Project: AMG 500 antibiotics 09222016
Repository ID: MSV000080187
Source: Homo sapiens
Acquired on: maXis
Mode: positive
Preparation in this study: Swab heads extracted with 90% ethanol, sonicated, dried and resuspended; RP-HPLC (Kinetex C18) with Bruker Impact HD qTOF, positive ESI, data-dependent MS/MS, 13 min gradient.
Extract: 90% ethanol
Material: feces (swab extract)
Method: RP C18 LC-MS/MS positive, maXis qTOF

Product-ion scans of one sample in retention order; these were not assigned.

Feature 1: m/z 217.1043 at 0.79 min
ABUNDANT (over 40%): 217.104
LESS ABUNDANT (10 to 40%): 86.975; 163.917; 174.969; 191.058
LOW ABUNDANCE (up to 10%): 188.925; 198.180

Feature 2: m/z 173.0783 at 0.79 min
ABUNDANT (over 40%): 84.959; 173.080
LESS ABUNDANT (10 to 40%): 102.968; 120.981; 132.000; 149.946
LOW ABUNDANCE (up to 10%): 92.964; 97.951; 108.907; 148.977; 154.978; 155.969; 162.006

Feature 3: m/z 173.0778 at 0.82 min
ABUNDANT (over 40%): 84.958; 173.076
LESS ABUNDANT (10 to 40%): 120.979; 128.993; 150.011; 153.957; 162.004
LOW ABUNDANCE (up to 10%): 88.077; 102.971; 143.994; 145.048; 148.969; 163.002; 167.952

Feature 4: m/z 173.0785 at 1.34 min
ABUNDANT (over 40%): 84.961; 173.076
LESS ABUNDANT (10 to 40%): 88.017; 99.001; 102.973; 117.945; 120.981; 131.953; 138.992; 142.963; 144.983; 145.001; 149.941; 150.017

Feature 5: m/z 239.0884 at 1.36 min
ABUNDANT (over 40%): 239.090
LESS ABUNDANT (10 to 40%): 162.894; 174.974; 203.886
LOW ABUNDANCE (up to 10%): 83.049; 88.048; 89.059; 95.077; 121.083; 133.084; 153.935; 170.936; 192.122; 234.041

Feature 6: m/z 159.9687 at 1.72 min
ABUNDANT (over 40%): 113.965; 159.967
LESS ABUNDANT (10 to 40%): 113.005; 115.979; 118.939; 128.955; 130.966; 131.975; 132.962; 136.951; 141.955; 146.958; 148.978; 153.944

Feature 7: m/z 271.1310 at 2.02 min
ABUNDANT (over 40%): 271.134
LESS ABUNDANT (10 to 40%): 104.066; 196.085
LOW ABUNDANCE (up to 10%): 95.085; 116.962; 145.046; 205.031; 205.127; 207.048; 208.048; 241.162; 243.054; 261.058; 266.894

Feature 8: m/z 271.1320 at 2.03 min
ABUNDANT (over 40%): 271.131
LESS ABUNDANT (10 to 40%): 88.076; 116.999; 124.076; 145.016; 152.084; 158.956; 161.067; 162.102; 165.012; 207.058; 242.033; 251.096; 269.089

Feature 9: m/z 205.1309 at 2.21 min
ABUNDANT (over 40%): 205.132
LESS ABUNDANT (10 to 40%): 145.932; 178.127; 179.125; 196.126
LOW ABUNDANCE (up to 10%): 118.951; 151.052; 160.074; 163.930; 186.947

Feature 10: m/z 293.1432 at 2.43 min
ABUNDANT (over 40%): 293.145
LESS ABUNDANT (10 to 40%): 189.044; 251.078
LOW ABUNDANCE (up to 10%): 124.081; 134.992; 140.139; 144.083; 163.027; 181.043; 207.051; 208.800; 233.076; 236.052; 249.063

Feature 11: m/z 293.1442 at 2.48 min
ABUNDANT (over 40%): 293.143
LESS ABUNDANT (10 to 40%): 163.029; 181.038; 207.054; 251.080
LOW ABUNDANCE (up to 10%): 137.012; 148.061; 161.063; 189.042; 196.086; 202.096; 225.065; 233.069; 277.093

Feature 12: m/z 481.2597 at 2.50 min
ABUNDANT (over 40%): 481.262
LESS ABUNDANT (10 to 40%): 479.245
LOW ABUNDANCE (up to 10%): 93.067; 156.077; 202.953; 204.073; 205.066; 210.119; 274.986; 345.875; 347.163; 387.660; 419.230; 452.029

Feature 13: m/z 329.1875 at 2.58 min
ABUNDANT (over 40%): 89.059
LESS ABUNDANT (10 to 40%): 133.085; 144.076; 166.090; 177.111; 221.141; 283.172
LOW ABUNDANCE (up to 10%): 75.032; 90.063; 131.071; 134.091; 165.081; 188.105; 329.186

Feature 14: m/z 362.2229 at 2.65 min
ABUNDANT (over 40%): 89.059; 133.085
LESS ABUNDANT (10 to 40%): 80.054; 102.068; 124.080; 155.098; 177.111
LOW ABUNDANCE (up to 10%): 87.045; 90.064; 111.073; 134.089; 142.091; 146.094; 221.138

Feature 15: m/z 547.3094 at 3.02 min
ABUNDANT (over 40%): 547.310
LESS ABUNDANT (10 to 40%): 133.085; 199.135
LOW ABUNDANCE (up to 10%): 87.042; 89.058; 155.102; 166.091; 177.120; 215.126; 251.082; 363.170; 467.215; 544.320; 545.289

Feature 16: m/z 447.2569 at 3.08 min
ABUNDANT (over 40%): 430.332; 447.257
LESS ABUNDANT (10 to 40%): 428.134; 429.136; 431.336
LOW ABUNDANCE (up to 10%): 128.069; 161.131; 267.067; 273.224; 339.085; 428.317; 432.337; 445.158; 445.243

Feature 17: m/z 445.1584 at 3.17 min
ABUNDANT (over 40%): 428.135; 430.331
LESS ABUNDANT (10 to 40%): 128.069; 143.103; 149.025; 193.050; 201.055; 428.315; 429.132; 443.218; 445.154
LOW ABUNDANCE (up to 10%): 89.059; 430.290; 431.335

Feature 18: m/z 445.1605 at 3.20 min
ABUNDANT (over 40%): 428.131
LESS ABUNDANT (10 to 40%): 128.069; 143.106; 193.050; 237.072; 428.306; 429.146; 430.330; 443.230; 445.157
LOW ABUNDANCE (up to 10%): 193.115; 265.091; 321.078; 322.075

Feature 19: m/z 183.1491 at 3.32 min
ABUNDANT (over 40%): 156.137; 183.145
LESS ABUNDANT (10 to 40%): 97.971; 113.967; 117.976; 131.974; 132.978; 157.141; 159.969; 168.101
LOW ABUNDANCE (up to 10%): 127.999; 136.952; 177.977

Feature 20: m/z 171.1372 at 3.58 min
ABUNDANT (over 40%): 171.138
LESS ABUNDANT (10 to 40%): 130.010; 153.132

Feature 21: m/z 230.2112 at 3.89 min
ABUNDANT (over 40%): 230.213
LESS ABUNDANT (10 to 40%): 202.219; 212.201
LOW ABUNDANCE (up to 10%): 87.074; 90.056; 127.109; 137.121; 150.104; 181.986; 185.204; 212.791; 223.061; 228.001

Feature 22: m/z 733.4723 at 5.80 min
ABUNDANT (over 40%): 733.472
LOW ABUNDANCE (up to 10%): 89.057; 133.087; 171.137; 177.111; 199.171; 283.264; 284.263; 451.216; 477.228; 495.243; 675.463; 676.472; 731.492

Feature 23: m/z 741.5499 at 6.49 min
ABUNDANT (over 40%): 311.295
LESS ABUNDANT (10 to 40%): 171.138; 227.201; 312.297; 681.514
LOW ABUNDANCE (up to 10%): 89.059; 133.085; 177.112; 682.516; 741.555

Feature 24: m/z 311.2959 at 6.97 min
ABUNDANT (over 40%): 311.296
LOW ABUNDANCE (up to 10%): 85.063; 114.078; 128.106; 130.018; 141.065; 156.135; 162.142; 189.094; 194.119; 253.242; 289.124

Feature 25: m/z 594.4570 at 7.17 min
ABUNDANT (over 40%): 311.294
LESS ABUNDANT (10 to 40%): 312.298
LOW ABUNDANCE (up to 10%): 87.043; 95.087; 109.103; 133.082; 227.201; 255.233; 310.310; 594.452

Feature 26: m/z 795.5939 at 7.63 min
ABUNDANT (over 40%): 227.201
LESS ABUNDANT (10 to 40%): 199.169; 228.204; 255.231
LOW ABUNDANCE (up to 10%): 171.139; 197.117; 199.134; 200.172; 256.240; 283.263; 284.264; 311.293; 359.284; 367.364

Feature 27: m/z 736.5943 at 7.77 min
ABUNDANT (over 40%): 227.201; 736.591
LESS ABUNDANT (10 to 40%): 143.106; 255.231; 283.261; 311.294; 733.490
LOW ABUNDANCE (up to 10%): 117.092; 171.140; 199.165; 228.206; 233.177; 312.293; 367.356

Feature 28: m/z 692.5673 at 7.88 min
ABUNDANT (over 40%): 692.569
LESS ABUNDANT (10 to 40%): 227.201
LOW ABUNDANCE (up to 10%): 123.113; 143.107; 171.144; 172.143; 199.168; 228.204; 255.231; 283.260; 311.292; 312.298; 552.536; 553.538

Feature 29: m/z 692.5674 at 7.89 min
ABUNDANT (over 40%): 692.567
LESS ABUNDANT (10 to 40%): 227.200
LOW ABUNDANCE (up to 10%): 81.070; 143.106; 171.139; 200.169; 228.206; 255.231; 283.264; 311.295; 312.298; 552.535; 553.537; 689.467

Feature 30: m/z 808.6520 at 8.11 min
ABUNDANT (over 40%): 808.652
LESS ABUNDANT (10 to 40%): 227.199; 255.232
LOW ABUNDANCE (up to 10%): 95.083; 171.147; 199.170; 200.170; 228.204; 256.237; 283.262; 284.261; 309.283; 311.297; 352.172
